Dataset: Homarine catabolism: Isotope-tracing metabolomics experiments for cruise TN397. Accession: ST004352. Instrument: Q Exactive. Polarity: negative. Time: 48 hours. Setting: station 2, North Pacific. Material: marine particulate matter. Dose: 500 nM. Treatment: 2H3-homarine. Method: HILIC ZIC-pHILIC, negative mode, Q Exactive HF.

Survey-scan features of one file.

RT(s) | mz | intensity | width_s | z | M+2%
547 | 130.9564 | 3.2e5 | 47 | - | -
548 | 136.8907 | 1.9e5 | 53 | - | -
549 | 183.0671 | 7.0e4 | 48 | - | -
549 | 188.0573 | 5.1e4 | 6 | - | -
549 | 227.1044 | 4.5e4 | 29 | - | -
550 | 130.8882 | 3.4e5 | 7 | - | -
550 | 256.0596 | 9.6e4 | 26 | - | -
550 | 335.0174 | 6.0e4 | 8 | - | -
550 | 333.0195 | 7.6e4 | 9 | - | -
550 | 182.9295 | 7.0e4 | 20 | - | -
550 | 324.0092 | 4.9e4 | 9 | - | -
550 | 96.9202 | 4.7e4 | 12 | - | -
551 | 132.9534 | 1.2e5 | 51 | - | -
552 | 132.8669 | 6.9e4 | 24 | - | -
553 | 289.0700 | 3.4e5 | 10 | - | -
553 | 291.0670 | 1.1e5 | 11 | - | -
553 | 209.9339 | 1.0e5 | 41 | - | -
553 | 138.8745 | 6.4e4 | 32 | - | -
553 | 253.0930 | 6.3e4 | 12 | - | -
554 | 244.0828 | 5.5e5 | 20 | 1 | -
554 | 210.9314 | 3.7e5 | 40 | - | -
554 | 136.8766 | 7.3e4 | 21 | - | -
554 | 170.9962 | 6.8e4 | 52 | - | -
554 | 159.9047 | 6.0e4 | 27 | - | -
554 | 332.9164 | 5.4e4 | 24 | - | -
555 | 61.0173 | 4.6e5 | 19 | - | -
555 | 155.9104 | 2.3e5 | 25 | 1 | 80
555 | 117.0191 | 5.0e4 | 29 | - | -
556 | 167.0125 | 1.6e5 | 40 | - | -
556 | 423.1515 | 5.0e4 | 10 | - | -
556 | 185.0216 | 4.6e4 | 13 | - | -
557 | 172.0277 | 1.1e5 | 5 | - | -
557 | 94.0400 | 4.7e4 | 16 | - | -
558 | 258.0987 | 1.4e5 | 10 | - | -
558 | 312.9089 | 9.1e4 | 24 | - | -
558 | 93.0447 | 6.0e4 | 21 | - | -
558 | 258.9213 | 5.1e4 | 31 | - | -
559 | 330.9194 | 1.1e5 | 37 | - | -
559 | 128.9982 | 5.0e4 | 6 | - | -
560 | 412.1479 | 8.8e4 | 14 | - | -
560 | 96.9208 | 6.8e4 | 11 | - | -
560 | 188.0574 | 4.6e4 | 10 | - | -
561 | 61.0271 | 6.9e4 | 6 | - | -
561 | 135.0301 | 5.6e4 | 12 | - | -
561 | 112.0142 | 5.5e4 | 40 | - | -
562 | 186.0435 | 5.8e4 | 26 | - | -
562 | 247.0608 | 5.5e4 | 49 | - | -
562 | 215.0095 | 4.5e4 | 30 | - | -
562 | 211.0735 | 4.4e4 | 11 | - | -
563 | 135.8939 | 8.1e4 | 39 | - | -
564 | 194.8036 | 5.1e4 | 52 | - | -
564 | 82.0287 | 2.3e5 | 26 | - | -
564 | 108.9364 | 4.5e4 | 33 | - | -
564 | 158.0716 | 4.4e4 | 25 | - | -
565 | 96.9207 | 7.8e4 | 5 | - | -
566 | 61.0020 | 8.1e4 | 7 | - | -
568 | 214.0807 | 5.1e4 | 43 | - | -
570 | 154.0172 | 2.5e5 | 31 | - | -
570 | 259.1303 | 6.9e4 | 28 | - | -
571 | 96.9207 | 6.7e4 | 7 | - | -
573 | 232.9247 | 9.1e4 | 24 | - | -
573 | 182.0930 | 4.5e4 | 13 | - | -
574 | 92.9269 | 5.2e5 | 33 | - | -
574 | 92.9588 | 9.3e4 | 86 | - | -
574 | 61.0271 | 5.2e4 | 29 | - | -
575 | 128.8912 | 6.2e5 | 27 | - | -
575 | 101.0597 | 1.2e5 | 35 | - | -
575 | 163.0990 | 5.1e4 | 27 | - | -
575 | 156.0045 | 8.2e4 | 41 | - | -
576 | 286.9122 | 1.6e5 | 29 | - | -
576 | 97.9720 | 1.4e5 | 30 | - | -
576 | 188.0927 | 5.1e4 | 15 | - | -
577 | 61.0174 | 2.5e5 | 11 | - | -
577 | 114.0550 | 2.5e5 | 13 | - | -
578 | 128.8912 | 6.0e5 | 11 | - | -
578 | 225.0893 | 5.8e4 | 18 | - | -
579 | 92.9269 | 5.4e5 | 5 | - | -
579 | 61.0167 | 4.1e5 | 6 | - | -
579 | 288.9093 | 7.5e4 | 23 | - | -
579 | 152.0015 | 5.4e4 | 21 | - | -
579 | 94.9560 | 4.7e4 | 47 | - | -
579 | 216.0989 | 4.7e4 | 17 | - | -
580 | 248.0539 | 2.3e5 | 98 | - | -
580 | 96.9210 | 7.3e4 | 14 | - | -
581 | 94.9240 | 3.7e5 | 58 | - | -
581 | 175.0719 | 4.8e4 | 25 | - | -
581 | 190.0730 | 4.6e4 | 11 | - | -
582 | 99.0188 | 1.2e5 | 14 | - | -
582 | 134.8643 | 4.7e4 | 51 | - | -
583 | 196.0646 | 1.8e5 | 76 | - | -
583 | 282.0847 | 1.7e5 | 12 | - | -
583 | 318.0614 | 1.6e5 | 13 | - | -
583 | 94.0035 | 4.6e4 | 9 | - | -
584 | 152.9950 | 3.4e5 | 11 | - | -
584 | 180.0660 | 8.6e4 | 23 | - | -
584 | 320.0585 | 6.1e4 | 10 | - | -
585 | 156.9970 | 1.1e5 | 40 | - | -
587 | 257.9393 | 2.1e5 | 6 | - | -
587 | 259.9364 | 5.1e4 | 23 | - | -
593 | 61.0166 | 3.2e5 | 19 | - | -
594 | 78.9177 | 3.4e5 | 5 | - | -
595 | 450.1401 | 1.6e5 | 15 | - | -
595 | 452.1374 | 7.0e4 | 10 | - | -
597 | 245.0861 | 1.4e5 | 10 | - | -
598 | 87.9715 | 3.4e5 | 17 | - | -
598 | 414.1635 | 1.2e5 | 12 | - | -
598 | 187.0971 | 1.0e5 | 11 | - | -
599 | 105.0447 | 1.4e5 | 15 | - | -
599 | 99.0188 | 1.4e5 | 15 | - | -
599 | 280.0597 | 4.9e4 | 8 | - | -
600 | 109.0397 | 4.5e5 | 32 | 1 | -
600 | 92.0243 | 4.1e5 | 12 | - | -
600 | 78.9177 | 3.1e5 | 9 | - | -
600 | 80.0243 | 1.2e5 | 4 | - | -
600 | 200.0937 | 4.7e4 | 44 | - | -
600 | 412.1477 | 4.7e4 | 15 | - | -
601 | 96.9210 | 7.0e4 | 75 | - | -
602 | 177.0431 | 7.5e4 | 11 | - | -
602 | 291.0670 | 5.8e4 | 12 | - | -
603 | 168.0329 | 6.4e4 | 12 | - | -
603 | 108.9009 | 4.4e4 | 6 | - | -
604 | 289.0699 | 1.7e5 | 11 | - | -
604 | 166.0635 | 1.3e5 | 13 | - | -
604 | 204.0374 | 8.1e4 | 14 | - | -
605 | 141.0661 | 3.8e5 | 11 | 1 | -
605 | 202.0404 | 1.0e5 | 12 | - | -
605 | 168.0604 | 4.9e4 | 14 | - | -
606 | 61.0174 | 2.1e5 | 6 | - | -
607 | 94.9240 | 3.3e5 | 6 | - | -
607 | 78.9177 | 3.1e5 | 17 | - | -
607 | 198.0726 | 9.9e4 | 13 | - | -
607 | 143.0453 | 7.1e4 | 10 | - | -
608 | 144.0849 | 1.8e5 | 9 | - | -
608 | 200.0697 | 4.6e4 | 11 | - | -
609 | 110.9250 | 2.6e5 | 38 | - | -
609 | 99.0188 | 1.0e5 | 11 | - | -
609 | 215.0326 | 7.0e4 | 14 | - | -
609 | 159.0768 | 5.3e4 | 16 | - | -
610 | 132.0558 | 5.3e5 | 21 | - | -
610 | 131.0354 | 2.8e5 | 39 | - | -
610 | 118.0400 | 2.1e5 | 31 | - | -
610 | 90.0086 | 1.8e5 | 7 | - | -
612 | 149.0447 | 1.7e5 | 13 | - | -
613 | 105.0182 | 9.4e4 | 14 | - | -
614 | 92.9269 | 4.6e5 | 4 | - | -
615 | 155.0107 | 1.1e5 | 9 | - | -
616 | 164.0380 | 5.7e4 | 9 | - | -
620 | 76.9869 | 1.5e5 | 4 | - | -
621 | 167.0125 | 3.3e5 | 25 | - | -
621 | 66.0085 | 1.5e5 | 16 | - | -
621 | 187.0612 | 7.6e4 | 16 | - | -
622 | 110.9250 | 3.0e5 | 11 | - | -
622 | 61.0166 | 1.9e5 | 9 | - | -
623 | 99.0188 | 8.9e4 | 7 | - | -
624 | 89.9685 | 4.7e5 | 11 | - | -
625 | 108.0192 | 9.0e4 | 13 | - | -
626 | 78.9177 | 1.8e5 | 19 | - | -
626 | 116.0010 | 5.0e4 | 43 | - | -
629 | 92.9269 | 4.6e5 | 25 | - | -
629 | 132.0558 | 4.1e5 | 7 | - | -
629 | 131.0354 | 2.8e5 | 24 | - | -
629 | 122.0350 | 1.7e5 | 25 | - | -
629 | 171.0670 | 1.6e5 | 14 | - | -
630 | 127.0503 | 1.1e5 | 11 | - | -
630 | 327.1202 | 9.9e4 | 8 | - | -
630 | 99.0188 | 7.9e4 | 7 | - | -
631 | 76.9868 | 8.1e4 | 6 | - | -
633 | 270.1118 | 6.9e4 | 9 | - | -
634 | 110.9250 | 3.4e5 | 12 | - | -
635 | 106.9217 | 1.7e5 | 24 | - | -
636 | 245.1144 | 5.9e4 | 11 | - | -
638 | 543.4927 | 6.7e4 | 7 | - | -
640 | 131.0008 | 4.9e4 | 11 | - | -
641 | 184.0069 | 1.7e5 | 149 | 1 | -
641 | 167.0204 | 1.1e5 | 10 | - | -
641 | 191.0558 | 8.3e4 | 10 | - | -
641 | 491.4889 | 7.5e4 | 6 | - | -
642 | 99.0188 | 7.3e4 | 8 | - | -
644 | 164.0860 | 3.8e5 | 8 | 1 | -
644 | 119.0895 | 2.6e5 | 9 | 1 | -
644 | 108.9187 | 2.3e5 | 35 | - | -
644 | 695.3334 | 7.6e4 | 19 | - | -
644 | 492.4873 | 6.0e4 | 7 | - | -
644 | 253.0932 | 5.9e4 | 12 | - | -
644 | 307.1039 | 5.7e4 | 14 | - | -
644 | 434.4910 | 5.1e4 | 17 | - | -
645 | 145.0689 | 5.1e5 | 8 | 1 | -
645 | 110.9250 | 3.7e5 | 10 | - | -
645 | 123.9483 | 2.9e5 | 29 | - | -
645 | 462.9900 | 2.6e5 | 37 | - | -
645 | 299.9858 | 1.8e5 | 35 | - | -
645 | 328.4846 | 1.8e5 | 34 | - | -
645 | 461.9913 | 1.0e5 | 16 | - | -
645 | 353.9876 | 6.6e4 | 19 | - | -
645 | 542.4951 | 6.3e4 | 24 | - | -
645 | 162.0734 | 6.1e4 | 9 | - | -
645 | 112.9845 | 5.2e4 | 41 | - | -
645 | 693.3367 | 4.8e4 | 12 | - | -
645 | 730.0038 | 4.7e4 | 13 | - | -
645 | 413.9808 | 4.4e4 | 38 | - | -
